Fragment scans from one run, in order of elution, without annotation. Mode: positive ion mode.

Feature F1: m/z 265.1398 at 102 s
81.0736 Th, 767
85.1019 Th, 666
97.0974 Th, 494
98.9556 Th, 717
106.0456 Th, 565
130.0925 Th, 706
132.1025 Th, 767
141.0370 Th, 565
146.1060 Th, 515
147.0303 Th, 565
150.9786 Th, 535
157.0827 Th, 515
159.0900 Th, 565
162.1006 Th, 605
165.0272 Th, 757
173.0107 Th, 737
173.0499 Th, 939
173.1127 Th, 535
185.0784 Th, 535
188.0716 Th, 474
191.0579 Th, 484
203.0537 Th, 585
207.0650 Th, 626
208.0876 Th, 515
209.0696 Th, 605
211.0636 Th, 525
219.9295 Th, 515
222.1256 Th, 494
234.1328 Th, 626
239.0347 Th, 525
247.1057 Th, 565
248.1319 Th, 636
249.0566 Th, 504
249.1520 Th, 616
249.2009 Th, 605
265.1361 Th, 999

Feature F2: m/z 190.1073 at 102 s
105.0040 Th, 370
105.9617 Th, 265
108.9374 Th, 226
130.0904 Th, 381
133.9875 Th, 281
134.0773 Th, 254
136.9424 Th, 232
137.0913 Th, 298
139.9776 Th, 248
142.0919 Th, 309
144.0610 Th, 265
145.0649 Th, 375
147.9758 Th, 326
148.0639 Th, 248
149.9659 Th, 999
151.0275 Th, 265
153.0548 Th, 320
153.0917 Th, 425
155.0684 Th, 226
156.1124 Th, 287
160.0719 Th, 348
161.0191 Th, 276
165.9821 Th, 243
166.9816 Th, 270
167.1049 Th, 226
167.9773 Th, 552
169.0535 Th, 237
171.0238 Th, 270
171.1018 Th, 425
173.0447 Th, 281
173.0758 Th, 298
173.1205 Th, 254
177.0322 Th, 270
181.0597 Th, 397
182.0911 Th, 248
190.1049 Th, 706

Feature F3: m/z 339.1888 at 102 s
110.0671 Th, 187
157.0846 Th, 152
158.0835 Th, 176
171.1018 Th, 147
172.0940 Th, 110
173.0447 Th, 187
181.0817 Th, 184
183.1046 Th, 184
188.0701 Th, 999
197.0448 Th, 134
197.0755 Th, 150
198.0451 Th, 112
203.0736 Th, 142
205.0968 Th, 911
206.0994 Th, 267
207.0421 Th, 139
207.0622 Th, 171
216.0390 Th, 264
221.1075 Th, 134
224.0885 Th, 142
224.2016 Th, 136
225.1104 Th, 289
226.0570 Th, 235
237.0715 Th, 128
254.0227 Th, 120
265.1628 Th, 211
270.1032 Th, 182
271.1073 Th, 123
279.1169 Th, 187
280.0177 Th, 136
294.0318 Th, 155
306.1785 Th, 147
319.0077 Th, 115
319.1143 Th, 128
320.2482 Th, 128
321.2594 Th, 128

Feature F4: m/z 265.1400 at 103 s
85.1019 Th, 495
116.1089 Th, 521
120.0820 Th, 393
120.9550 Th, 529
130.0858 Th, 384
130.1240 Th, 521
135.0829 Th, 999
141.0511 Th, 401
143.0795 Th, 495
144.1183 Th, 768
145.1033 Th, 692
147.0327 Th, 444
147.0544 Th, 538
149.0622 Th, 478
151.0226 Th, 341
167.0587 Th, 418
173.0950 Th, 649
179.0296 Th, 478
188.0616 Th, 504
189.0019 Th, 359
191.0738 Th, 538
196.8690 Th, 589
197.1871 Th, 376
203.1132 Th, 401
206.0792 Th, 828
206.1677 Th, 461
223.0362 Th, 341
223.1014 Th, 504
224.0617 Th, 640
233.0632 Th, 478
237.0664 Th, 563
242.9915 Th, 461
245.0630 Th, 410
247.2058 Th, 461
249.1445 Th, 384
265.1435 Th, 990

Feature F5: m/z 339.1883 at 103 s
87.0459 Th, 162
109.0993 Th, 202
111.0747 Th, 159
121.0621 Th, 150
140.1436 Th, 196
144.0753 Th, 190
146.0640 Th, 150
150.0055 Th, 141
157.0846 Th, 408
168.0856 Th, 150
169.0044 Th, 172
181.0637 Th, 227
181.0847 Th, 267
183.0990 Th, 282
188.0705 Th, 999
189.0767 Th, 236
195.0100 Th, 162
202.1115 Th, 239
205.0981 Th, 852
206.0992 Th, 441
207.1080 Th, 153
215.0391 Th, 331
221.0070 Th, 150
225.0418 Th, 165
239.0193 Th, 215
239.2468 Th, 147
251.2892 Th, 165
257.2459 Th, 245
262.0737 Th, 153
274.0515 Th, 169
291.0157 Th, 150
296.7311 Th, 159
297.0531 Th, 156
324.1272 Th, 153
337.0966 Th, 159
337.1391 Th, 144

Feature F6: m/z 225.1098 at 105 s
81.0736 Th, 256
91.0124 Th, 285
98.9773 Th, 281
99.0545 Th, 264
107.0820 Th, 198
119.0841 Th, 281
127.0740 Th, 256
127.1076 Th, 219
133.0273 Th, 330
134.0335 Th, 198
137.0587 Th, 190
138.0497 Th, 314
141.0936 Th, 198
147.1219 Th, 264
155.1080 Th, 219
159.9638 Th, 227
161.0998 Th, 256
166.1170 Th, 293
175.0380 Th, 190
178.0520 Th, 194
179.0855 Th, 272
179.1467 Th, 239
180.0739 Th, 223
181.0463 Th, 289
182.9076 Th, 260
182.9882 Th, 260
183.0931 Th, 248
189.0975 Th, 210
192.0727 Th, 264
200.0900 Th, 277
205.0929 Th, 198
208.9891 Th, 215
209.1507 Th, 202
222.0426 Th, 264
223.0658 Th, 285
225.1089 Th, 999

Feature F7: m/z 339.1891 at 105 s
106.0231 Th, 148
117.0513 Th, 116
143.1081 Th, 120
144.0750 Th, 120
157.0840 Th, 168
160.0946 Th, 97
160.1373 Th, 101
168.9941 Th, 105
173.0525 Th, 146
174.1029 Th, 107
181.0821 Th, 107
181.1159 Th, 195
183.0994 Th, 361
188.0686 Th, 999
189.0702 Th, 88
195.0988 Th, 95
202.0634 Th, 135
205.0957 Th, 410
206.0972 Th, 131
211.0982 Th, 99
215.0420 Th, 88
217.0671 Th, 99
219.0694 Th, 155
222.0159 Th, 138
222.1167 Th, 172
225.1074 Th, 125
225.9763 Th, 129
233.1512 Th, 103
235.0768 Th, 88
237.0011 Th, 103
258.2417 Th, 107
280.9700 Th, 172
281.0966 Th, 183
306.0568 Th, 125
337.1053 Th, 146
337.1589 Th, 92

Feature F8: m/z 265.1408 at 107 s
83.0837 Th, 215
85.0322 Th, 282
93.0731 Th, 231
95.0513 Th, 180
95.0862 Th, 251
97.0994 Th, 172
107.0820 Th, 262
115.0744 Th, 200
126.0518 Th, 255
129.0990 Th, 274
130.1606 Th, 192
143.1104 Th, 188
157.0852 Th, 180
169.0742 Th, 278
171.0900 Th, 270
177.9486 Th, 247
178.0706 Th, 219
179.0775 Th, 176
181.0169 Th, 247
181.1239 Th, 176
187.0581 Th, 227
204.0664 Th, 259
207.0593 Th, 196
207.1108 Th, 235
212.1220 Th, 200
218.1053 Th, 168
219.0535 Th, 231
220.9478 Th, 208
223.0480 Th, 176
231.1218 Th, 196
239.1484 Th, 215
241.0707 Th, 176
247.1312 Th, 208
249.1444 Th, 180
249.2072 Th, 212
265.1402 Th, 999

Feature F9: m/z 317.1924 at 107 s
105.0325 Th, 71
115.0722 Th, 71
121.0621 Th, 59
143.1056 Th, 104
150.0590 Th, 74
157.0503 Th, 93
157.0832 Th, 999
158.0929 Th, 128
160.9888 Th, 66
163.0791 Th, 90
172.0575 Th, 115
175.9782 Th, 58
181.0891 Th, 101
183.0990 Th, 136
184.9161 Th, 75
185.0189 Th, 90
186.1483 Th, 63
188.0690 Th, 159
198.0898 Th, 135
202.0492 Th, 63
205.0964 Th, 95
209.0005 Th, 96
209.0810 Th, 115
215.0944 Th, 98
239.0961 Th, 63
247.0494 Th, 95
257.0354 Th, 85
259.1146 Th, 79
263.1561 Th, 80
265.0009 Th, 85
273.0584 Th, 72
282.1041 Th, 80
300.1897 Th, 66
301.0273 Th, 88
308.0773 Th, 85
315.0818 Th, 71

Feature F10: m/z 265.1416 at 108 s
84.0487 Th, 482
95.0823 Th, 517
101.0550 Th, 464
105.0733 Th, 482
107.0861 Th, 455
115.0829 Th, 473
115.1106 Th, 473
118.0622 Th, 384
140.0517 Th, 517
145.1008 Th, 392
159.1225 Th, 437
165.0782 Th, 526
167.1126 Th, 606
167.9773 Th, 544
176.1048 Th, 437
179.1067 Th, 401
183.1065 Th, 366
185.1568 Th, 437
187.1505 Th, 571
188.0751 Th, 696
205.0976 Th, 731
206.1191 Th, 606
207.0621 Th, 428
219.0493 Th, 392
220.0562 Th, 419
221.0394 Th, 437
221.1636 Th, 366
223.0391 Th, 598
224.0527 Th, 428
227.0504 Th, 633
243.0627 Th, 535
246.9775 Th, 526
247.1682 Th, 464
248.1412 Th, 428
249.2009 Th, 419
265.1388 Th, 999

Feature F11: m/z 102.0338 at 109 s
84.9606 Th, 214
88.0245 Th, 999

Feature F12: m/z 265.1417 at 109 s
95.0870 Th, 383
97.0993 Th, 322
99.0504 Th, 346
99.1177 Th, 303
105.0691 Th, 331
113.1321 Th, 256
121.1058 Th, 379
123.1137 Th, 223
129.0220 Th, 265
130.1219 Th, 232
134.9926 Th, 246
145.1055 Th, 312
151.9743 Th, 322
162.0802 Th, 317
167.0816 Th, 265
171.0808 Th, 346
171.1198 Th, 279
181.0622 Th, 322
188.0687 Th, 530
188.0926 Th, 256
189.1216 Th, 270
193.1900 Th, 336
202.0491 Th, 327
205.0870 Th, 341
206.0676 Th, 232
206.1304 Th, 237
209.0809 Th, 241
209.1120 Th, 275
219.0515 Th, 251
220.0649 Th, 232
227.0293 Th, 246
229.1193 Th, 251
235.1314 Th, 284
247.0086 Th, 237
249.1159 Th, 289
265.1399 Th, 999

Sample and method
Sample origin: Homo sapiens
Acquired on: maXis
Study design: MS/MS data were collected from the skin of people living in towns and from surfaces in their homes (walls and floors of living room, bedroom, kitchen and bathroom). The study looks at how urbanization and house features shape the chemistry of skin and the built environment.
This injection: material: skin of right hand
Title: Amazon urbanization skin and environmental samples
